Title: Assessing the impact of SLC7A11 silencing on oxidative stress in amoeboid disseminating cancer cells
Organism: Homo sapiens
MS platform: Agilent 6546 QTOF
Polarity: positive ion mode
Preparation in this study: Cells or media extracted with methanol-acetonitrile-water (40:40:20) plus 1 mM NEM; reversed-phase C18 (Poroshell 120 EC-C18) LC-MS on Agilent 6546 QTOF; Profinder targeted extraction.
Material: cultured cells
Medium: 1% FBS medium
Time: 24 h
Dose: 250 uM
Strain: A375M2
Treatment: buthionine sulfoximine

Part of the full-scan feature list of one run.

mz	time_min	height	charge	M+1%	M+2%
740.921	11.14	1.9e4	2	79	-
115.086	11.14	1.4e4	-	-	-
501.613	11.14	8.7e3	3	78	-
560.267	11.14	7.2e3	-	-	-
229.153	11.14	7.1e3	-	-	-
493.039	11.14	6.9e3	-	-	-
495.936	11.14	5.9e3	3	64	-
230.047	11.16	1.7e4	-	-	-
101.070	11.16	1.5e4	-	-	-
452.223	11.16	1.3e4	-	-	-
471.058	11.16	1.2e4	-	-	-
113.070	11.16	7.9e3	-	-	-
429.233	11.16	7.0e3	-	-	-
295.095	11.16	6.8e3	-	-	-
112.111	11.16	6.7e3	-	-	-
166.047	11.16	5.4e3	-	-	-
857.460	11.17	2.1e4	1	46	20
216.122	11.17	1.4e4	-	-	-
762.935	11.17	1.3e4	2	76	-
517.939	11.19	2.3e4	3	71	-
304.210	11.19	2.0e4	-	-	-
516.285	11.19	1.2e4	3	79	-
195.112	11.21	1.5e4	-	-	-
567.295	11.21	1.1e4	-	-	-
784.945	11.21	9.4e3	2	59	-
182.189	11.21	9.4e3	-	-	-
788.427	11.21	7.8e3	-	-	-
831.449	11.21	5.5e3	-	-	-
199.940	11.21	4.2e3	-	-	-
773.401	11.21	4.2e3	-	-	-
532.613	11.22	1.7e4	3	74	-
530.962	11.22	9.8e3	3	83	-
785.455	11.22	4.4e3	2	79	-
787.425	11.24	1.3e4	2	104	-
533.305	11.24	1.3e4	-	-	-
764.785	11.24	4.7e3	-	-	-
547.289	11.26	1.2e4	3	107	-
545.638	11.26	9.4e3	3	66	-
198.961	11.26	4.3e3	-	-	-
809.438	11.27	1.0e4	2	81	-
806.960	11.27	5.7e3	2	93	-
591.650	11.27	4.2e3	-	-	-
831.951	11.29	6.5e3	2	58	-
831.459	11.29	4.9e3	2	75	-
561.964	11.31	1.3e4	3	67	-
560.310	11.31	9.1e3	-	-	-
560.648	11.31	4.1e3	-	-	-
304.153	11.32	1.3e4	-	-	-
281.173	11.32	7.5e3	-	-	-
326.867	11.32	6.3e3	-	-	-
576.639	11.34	8.1e3	3	66	-
654.767	11.34	5.3e3	-	-	-
304.210	11.36	1.2e4	-	-	-
591.315	11.36	5.4e3	-	-	-
1022.659	11.36	5.0e3	-	-	-
808.745	11.36	4.2e3	-	-	-
318.141	11.37	1.3e4	-	-	-
930.507	11.39	4.4e3	-	-	-
271.150	11.41	5.2e3	-	-	-
632.790	11.41	4.8e3	-	-	-
594.840	11.41	4.5e3	-	-	-
252.864	11.41	4.4e3	-	-	-
353.115	11.42	2.0e4	1	21	-
160.042	11.42	8.7e3	-	-	-
174.057	11.42	7.4e3	-	-	-
331.107	11.42	6.6e3	-	-	-
474.267	11.42	6.3e3	-	-	-
648.751	11.42	6.2e3	-	-	-
317.192	11.42	5.6e3	-	-	-
146.972	11.44	5.6e3	-	-	-
132.080	11.49	1.4e4	-	-	-
146.059	11.49	1.3e4	-	-	-
118.065	11.49	8.9e3	-	-	-
196.916	11.49	7.9e3	-	-	-
144.080	11.49	6.6e3	-	-	-
117.056	11.49	5.5e3	-	-	-
352.125	11.51	1.8e4	1	25	-
130.064	11.51	8.3e3	-	-	-
158.083	11.51	7.2e3	-	-	-
143.072	11.51	6.7e3	-	-	-
375.039	11.52	1.5e4	1	28	52
313.118	11.52	1.1e4	1	35	-
214.927	11.52	1.1e4	-	-	-
134.099	11.52	6.1e3	-	-	-
396.885	11.52	5.2e3	-	-	-
396.895	11.54	6.1e3	-	-	-
349.141	11.57	1.3e4	-	-	-
181.096	11.57	7.1e3	-	-	-
764.784	11.57	4.6e3	-	-	-
105.953	11.59	1.2e4	-	-	-
362.239	11.62	4.4e3	-	-	-
261.089	11.64	2.0e4	-	-	-
398.076	11.64	1.8e4	-	-	-
332.126	11.64	1.2e4	-	-	-
287.068	11.64	1.2e4	-	-	-
741.215	11.64	1.1e4	-	-	-
235.073	11.64	1.0e4	-	-	-
155.081	11.64	9.6e3	-	-	-
321.129	11.64	9.1e3	-	-	-
218.047	11.64	7.2e3	-	-	-
574.029	11.64	6.2e3	-	-	-
229.139	11.64	6.1e3	-	-	-
169.096	11.64	6.0e3	-	-	-
204.038	11.64	4.6e3	-	-	-
414.842	11.64	4.3e3	-	-	-
176.979	11.66	6.6e3	-	-	-
146.059	11.69	2.0e4	-	-	-
158.083	11.69	2.0e4	-	-	-
144.080	11.69	1.4e4	-	-	-
117.057	11.69	1.2e4	-	-	-
143.072	11.69	1.0e4	-	-	-
374.106	11.69	8.8e3	-	-	-
115.054	11.69	8.7e3	-	-	-
588.821	11.69	6.9e3	-	-	-
544.052	11.69	5.8e3	-	-	-
329.155	11.69	4.8e3	-	-	-
130.064	11.71	2.4e4	-	-	-
103.053	11.71	2.0e4	-	-	-
505.041	11.71	1.5e4	-	-	-
104.049	11.71	1.2e4	-	-	-
527.023	11.71	9.5e3	-	-	-
146.096	11.71	8.4e3	-	-	-
107.048	11.71	8.2e3	-	-	-
105.044	11.71	6.9e3	-	-	-
329.079	11.71	6.7e3	-	-	-
131.048	11.71	5.5e3	-	-	-
236.908	11.71	5.0e3	-	-	-
396.883	11.71	4.9e3	-	-	-
681.004	11.71	4.8e3	-	-	-
120.080	11.72	1.4e4	-	-	-
566.843	11.72	1.2e4	-	-	-
252.863	11.72	5.1e3	-	-	-
218.910	11.74	5.3e3	-	-	-
314.126	11.77	8.2e3	-	-	-
443.188	11.79	6.1e3	-	-	-
922.002	11.82	5.5e3	-	-	-
345.187	11.86	6.0e3	-	-	-
200.142	11.87	1.7e4	-	-	-
339.205	11.87	1.0e4	-	-	-
118.946	11.89	4.7e3	-	-	-
349.141	11.92	8.1e3	-	-	-
387.102	11.99	1.4e4	-	-	-
405.112	11.99	1.1e4	-	-	-
1200.352	11.99	9.2e3	-	-	-
1123.060	11.99	7.3e3	3	102	-
1120.121	11.99	5.7e3	3	152	-
134.070	12.01	1.2e4	-	-	-
239.087	12.01	1.0e4	-	-	-
1120.265	12.01	1.0e4	-	-	-
1121.794	12.01	9.6e3	-	-	-
1200.498	12.01	9.0e3	-	-	-
305.217	12.01	8.9e3	-	-	-
1200.065	12.01	8.2e3	2	75	-
1123.125	12.01	8.1e3	-	-	-
988.516	12.01	7.8e3	-	-	-
1120.195	12.01	7.7e3	3	106	-
1201.704	12.01	7.6e3	-	-	-
1200.139	12.01	7.2e3	-	-	-
1050.367	12.01	6.9e3	-	-	-
1050.432	12.01	6.6e3	-	-	-
1122.125	12.01	6.6e3	-	-	-
1294.298	12.01	6.5e3	-	-	-
1050.550	12.01	6.5e3	1	72	-
1051.681	12.01	6.4e3	-	-	-
1120.601	12.01	6.4e3	-	-	-
1201.566	12.01	6.1e3	2	115	-
1122.060	12.01	6.0e3	-	-	-
1292.375	12.01	5.9e3	-	-	-
1201.989	12.01	5.8e3	-	-	-
988.705	12.01	5.5e3	-	-	-
1051.870	12.01	5.4e3	-	-	-
1203.496	12.01	5.2e3	-	-	-
1295.986	12.01	4.9e3	-	-	-
324.049	12.02	2.0e4	-	-	-
1203.347	12.02	9.4e3	-	-	-
1201.917	12.02	9.2e3	-	-	-
1201.844	12.02	8.7e3	-	-	-
1200.208	12.02	8.1e3	-	-	-
1123.318	12.02	8.0e3	-	-	-
1051.803	12.02	7.7e3	-	-	-
1214.349	12.02	6.7e3	-	-	-
1121.861	12.02	6.7e3	-	-	-
1201.780	12.02	6.6e3	-	-	-
1203.204	12.02	6.6e3	-	-	-
1051.931	12.02	6.6e3	-	-	-
1294.064	12.02	6.5e3	-	-	-
1121.929	12.02	6.5e3	1	68	-
1294.376	12.02	6.3e3	-	-	-
1202.128	12.02	6.3e3	-	-	-
1051.754	12.02	6.3e3	-	-	-
1295.678	12.02	5.4e3	-	-	-
1120.666	12.02	5.3e3	-	-	-
1120.478	12.02	5.1e3	-	-	-
1305.527	12.02	4.6e3	-	-	-
481.258	12.02	4.1e3	-	-	-
1121.725	12.04	9.8e3	-	-	-
1121.591	12.04	7.8e3	-	-	-
1123.260	12.04	6.6e3	-	-	-
1209.061	12.04	5.9e3	-	-	-
1124.520	12.04	5.3e3	-	-	-
